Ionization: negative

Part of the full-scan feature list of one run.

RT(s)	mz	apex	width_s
24	162.892	6.7e1	7
32	248.942	3.7e1	12
38	161.892	4.1e1	13
43	272.956	1.1e3	4
43	288.937	7.1e2	5
43	402.919	5.8e2	4
43	500.923	4.7e2	4
43	516.899	4.5e2	4
43	273.963	4.2e2	4
43	386.941	4.0e2	4
43	502.922	3.7e2	4
43	532.878	3.2e2	4
43	501.923	3.0e2	4
43	418.896	2.7e2	5
43	304.916	2.6e2	5
43	174.956	2.4e2	5
43	388.940	2.3e2	4
43	387.943	2.1e2	4
43	533.877	1.9e2	4
43	114.990	1.4e2	5
43	146.962	8.8e1	6
43	434.870	6.9e1	4
43	390.934	4.8e1	4
44	303.915	2.9e2	4
44	130.983	1.2e2	5
44	160.978	1.1e2	5
45	158.976	5.4e2	6
50	333.060	7.0e2	4
50	302.139	1.6e2	4
50	128.036	1.3e2	3
51	259.024	3.0e2	6
51	517.144	2.2e2	6
51	355.092	1.7e2	5
51	300.051	7.5e1	4
51	246.048	7.4e1	3
52	565.049	1.7e3	5
52	165.041	8.7e1	4
53	535.043	1.5e2	6
53	549.057	1.4e2	3
54	606.079	1.1e3	4
55	344.000	1.1e2	3
55	377.089	7.0e1	9
55	323.031	6.1e1	6
56	913.048	3.6e2	3
56	601.135	1.3e2	5
56	540.058	1.3e2	5
56	566.960	4.1e1	5
57	600.016	6.6e1	6
57	601.012	6.0e1	6
58	133.013	2.8e2	9
58	115.004	1.7e2	8
58	603.013	9.0e1	7
58	213.906	5.4e1	13
58	191.022	3.4e1	6
59	566.048	1.1e2	7
59	210.906	4.9e1	13
59	218.910	3.6e1	7
60	100.969	9.5e1	13
60	215.906	4.2e1	13
61	167.022	3.3e1	12
62	142.999	4.0e1	21
63	180.879	4.4e1	4
66	218.907	3.3e1	6
68	216.906	7.3e1	14
68	503.168	6.8e1	4
68	361.993	3.5e1	16
68	322.959	3.3e1	12
69	306.079	1.0e2	7
69	156.898	3.6e1	13
73	161.892	3.6e1	7
78	424.026	4.6e2	3
78	423.032	4.2e2	3
80	164.895	5.5e1	27
81	167.021	8.6e1	6
82	403.944	4.3e1	6
83	404.948	7.7e1	8
85	362.000	8.3e1	9
85	272.092	6.9e1	6
85	358.991	5.9e1	6
85	669.090	5.2e1	8
85	359.997	4.3e1	8
86	306.078	1.2e2	7
86	363.995	4.6e1	8
86	622.980	3.8e1	7
86	678.911	3.7e1	6
86	548.847	3.7e1	9
86	431.961	3.4e1	12
87	551.013	8.2e1	11
87	246.937	6.3e1	21
87	458.794	4.6e1	11
87	679.909	3.3e1	8
88	254.980	7.2e1	13
88	623.984	5.0e1	6
88	462.797	4.2e1	17
88	459.809	3.7e1	15
88	154.999	3.6e1	11
88	202.943	3.6e1	8
88	247.938	3.5e1	18
88	562.847	3.5e1	6
88	550.841	3.3e1	11
89	540.057	1.2e2	7
89	129.020	7.0e1	13
89	158.895	6.7e1	16
89	563.849	6.2e1	7
89	732.088	6.1e1	6
89	565.850	4.0e1	12
89	460.797	3.7e1	12
89	910.054	3.3e1	6
90	191.019	3.6e2	13
90	404.948	1.1e2	9
90	334.955	7.1e1	6
90	257.986	6.9e1	10
90	403.951	6.5e1	11
90	854.134	5.4e1	6
90	112.014	5.1e1	10
90	566.849	4.3e1	9
91	318.901	4.5e2	8
91	111.007	4.2e2	14
91	316.901	3.1e2	7
91	315.901	2.8e2	8
91	312.902	2.5e2	9
91	438.972	2.1e2	7
91	320.905	2.1e2	7
91	317.904	2.1e2	8
91	406.955	1.2e2	12
91	680.978	1.2e2	5
91	510.926	9.3e1	6
91	508.930	8.4e1	8
91	156.895	7.7e1	26
91	504.932	7.1e1	4
91	250.943	6.9e1	16
91	507.928	6.7e1	7
91	248.942	6.5e1	33
91	164.897	6.3e1	9
91	161.895	6.0e1	21
91	506.927	5.4e1	8
91	490.923	5.3e1	7
91	546.844	3.5e1	10
92	314.903	1.8e2	8
92	162.894	1.2e2	38
92	160.894	9.7e1	19
92	402.945	8.8e1	13
92	159.894	8.4e1	21
92	676.990	7.2e1	5
92	300.891	5.9e1	9
92	1099.162	5.4e1	7
92	509.936	5.1e1	7
92	298.892	4.4e1	13
92	461.794	4.1e1	16
92	283.961	3.8e1	7
92	512.936	3.4e1	7
92	755.944	3.3e1	5
93	683.988	4.7e2	7
93	685.990	2.5e2	4
93	1121.037	1.9e2	6
93	687.984	7.5e1	5
93	677.989	6.0e1	5
93	674.997	4.8e1	4
93	678.989	4.4e1	7
93	521.943	3.7e1	7
94	1125.042	5.9e1	8
94	672.995	4.9e1	7
94	345.918	4.3e1	8
95	438.043	1.4e3	9
95	1368.063	1.1e2	7
95	561.922	7.5e1	6
95	895.076	4.7e1	6
95	1207.381	3.8e1	7
95	1119.046	3.4e1	6
96	436.026	3.6e3	4
96	437.050	1.4e3	9
96	372.045	3.0e2	8
96	436.550	1.5e2	7
96	929.014	1.4e2	5
96	911.050	1.1e2	6
96	563.924	1.0e2	7
96	1370.064	6.7e1	5
96	493.961	6.5e1	5
96	562.921	6.3e1	5
96	565.923	6.1e1	6
96	438.548	4.6e1	9
96	436.370	4.5e1	5
96	530.966	4.2e1	5
96	434.032	3.6e1	6
97	491.966	1.0e2	6
97	560.922	5.7e1	7
99	248.938	4.4e1	4
103	500.106	5.7e1	8
111	611.151	1.3e2	5
111	117.020	6.6e1	4
111	667.061	4.6e1	4
112	624.003	4.0e1	5
117	450.056	2.0e3	6
118	386.061	9.7e1	4
118	505.978	7.6e1	6
120	130.088	5.5e1	5
121	568.087	4.6e1	4
133	500.142	1.6e2	3
133	164.895	3.7e1	54
137	536.114	1.7e3	4
137	592.038	3.2e2	4
137	589.028	5.6e1	3
142	224.057	2.4e2	3
144	535.081	6.3e1	9
151	161.894	3.9e1	13
151	158.894	3.8e1	71
153	479.043	2.1e3	4
153	477.029	1.7e3	6
153	464.054	8.3e2	4
153	462.041	2.6e2	4
153	493.028	1.9e2	7
153	507.042	1.6e2	4
153	466.056	1.1e2	4
153	495.038	1.1e2	4
154	493.019	1.1e2	7
158	547.131	2.1e3	3
158	122.970	3.5e1	30
161	768.171	2.2e2	3
161	136.016	2.0e2	4
161	167.034	1.7e2	8
161	239.021	1.4e2	3
161	180.007	5.6e1	3
161	770.175	4.7e1	4
162	121.030	9.5e1	5
163	248.940	5.6e1	24
169	436.045	1.6e2	8
172	161.894	3.9e1	79
173	708.194	1.1e2	4
183	306.083	4.8e1	7
183	159.896	4.2e1	27
183	156.895	3.8e1	113
184	436.043	2.4e2	8
185	421.056	2.0e3	4
185	422.049	2.0e3	3
185	436.047	4.2e2	5
185	841.109	1.8e2	4
185	545.932	1.3e2	3
186	508.101	1.1e3	4
186	843.117	1.3e2	4
186	859.114	1.0e2	5
186	875.118	6.8e1	8
187	478.034	2.3e2	5
187	461.032	2.1e2	4
187	469.028	1.8e2	5
187	477.025	1.3e2	5
187	470.034	1.1e2	4
187	877.128	1.0e2	4
187	873.095	6.6e1	4
187	1012.995	5.7e1	4
187	661.058	4.9e1	6
187	996.992	3.4e1	5
187	648.084	3.3e1	3
188	663.071	4.2e1	9
190	285.061	6.2e2	4
192	355.108	1.2e2	6
194	811.142	1.6e3	3
194	387.130	1.1e3	3
194	736.170	1.0e3	3
194	813.146	6.6e2	3
194	484.018	4.9e2	3
194	481.019	4.0e2	3
194	489.019	2.9e2	7
194	573.061	8.1e1	3
195	179.070	4.6e2	4
195	471.154	1.2e2	5
195	377.105	1.0e2	4
195	546.976	6.0e1	4
195	841.117	5.7e1	5
195	503.188	4.6e1	6
195	496.165	4.3e1	5
195	327.109	4.1e1	6
195	837.116	3.6e1	3
195	608.900	3.6e1	6
196	713.233	1.5e2	6
198	625.145	3.9e1	5
199	158.896	3.7e1	33
201	494.108	3.2e3	4
202	448.060	2.3e3	4
202	479.049	2.5e2	3
202	464.049	3.4e1	3
203	449.056	1.0e3	5
203	380.101	4.2e2	3
206	551.180	1.3e2	7
207	631.135	1.1e2	4
209	167.035	9.8e1	3
209	223.024	9.0e1	6
209	440.997	5.6e1	3
210	399.096	3.8e2	3
210	135.045	1.0e2	6
210	223.026	8.3e1	9
210	122.970	6.8e1	6
211	755.208	3.6e2	3
213	375.097	1.8e2	3
216	357.082	1.3e2	8
217	812.153	1.7e2	6
217	809.137	9.3e1	3
218	793.150	3.9e1	7
219	455.114	2.5e2	3
220	369.083	8.7e2	3
220	522.111	4.0e1	6
221	160.894	4.7e1	47
222	164.894	4.1e1	51
223	739.212	1.6e3	3
225	514.167	4.4e2	3
225	365.147	4.2e2	6
225	450.057	4.1e2	3
225	583.207	3.2e2	6
225	531.025	3.6e1	3
227	422.060	8.3e2	4
227	193.050	1.3e2	4
227	681.077	4.6e1	7
228	553.185	5.4e1	4
230	537.201	1.1e2	4
232	231.067	6.8e2	5
233	509.056	1.9e2	7
233	505.055	1.3e2	5
233	459.043	8.7e1	6
233	475.052	4.7e1	4
234	478.066	1.9e3	4
234	479.066	1.4e3	4
234	873.166	1.2e3	3
234	493.061	3.5e2	5
234	481.063	3.1e2	3
234	628.982	1.0e2	6
234	502.047	7.3e1	7
234	856.170	6.6e1	7
234	608.968	4.2e1	4
235	389.123	1.6e3	4
235	531.008	2.5e2	3
235	529.010	1.9e2	5
235	528.002	1.7e2	6
235	530.010	1.5e2	6
235	860.174	1.4e2	3
235	861.178	1.4e2	3
235	807.257	1.3e2	4
235	865.178	1.1e2	4
235	498.046	3.8e1	5
236	551.179	1.8e3	5
236	341.107	2.4e2	4
236	680.071	7.8e1	10
236	122.970	7.0e1	19
238	681.245	8.9e1	4
238	585.224	4.4e1	6
239	675.070	4.0e1	6
240	551.180	1.4e3	4
240	390.130	6.0e2	4
240	607.103	4.3e2	5
240	193.050	3.6e2	4
240	697.072	1.9e2	8
240	650.102	1.8e2	7
240	195.067	1.6e2	5
240	355.106	1.5e2	7
240	587.158	1.5e2	5
240	605.102	1.1e2	3
240	696.076	9.6e1	9
240	755.027	9.3e1	6
240	235.063	6.8e1	6
240	507.040	6.5e1	4
240	700.082	3.3e1	6
241	879.335	8.5e1	7
242	640.124	9.1e1	4
243	641.112	6.9e1	5
244	801.174	5.7e1	7
245	469.081	1.1e3	5
247	468.153	6.4e1	4
248	172.094	7.2e2	4
248	274.005	6.9e1	4
249	390.131	1.6e2	3
249	660.125	1.4e2	7
249	679.055	9.1e1	7
249	677.063	5.6e1	7
249	678.066	4.4e1	8
249	681.074	4.2e1	11
250	551.179	2.4e2	10
250	694.062	3.7e1	10
252	673.068	4.1e1	7
253	389.125	7.4e2	4
253	497.230	5.9e1	5
253	650.087	3.6e1	9
254	593.152	4.0e3	3
254	695.077	1.8e2	4
254	738.048	7.0e1	5
255	664.218	4.6e1	7
256	514.167	6.7e1	4
259	623.164	7.9e2	3
260	609.114	1.9e2	4
262	402.092	1.8e2	6
263	1059.233	1.2e2	5
264	955.146	4.5e3	5
264	875.186	8.9e2	5
264	480.089	8.1e2	7
264	1035.101	4.6e2	4
264	1433.216	2.8e2	5
264	1037.115	2.1e2	5
264	1081.026	1.8e2	6
264	447.569	1.6e2	6
264	575.042	1.5e2	8
264	1353.260	1.4e2	5
264	447.392	1.0e2	4
264	459.061	9.2e1	6
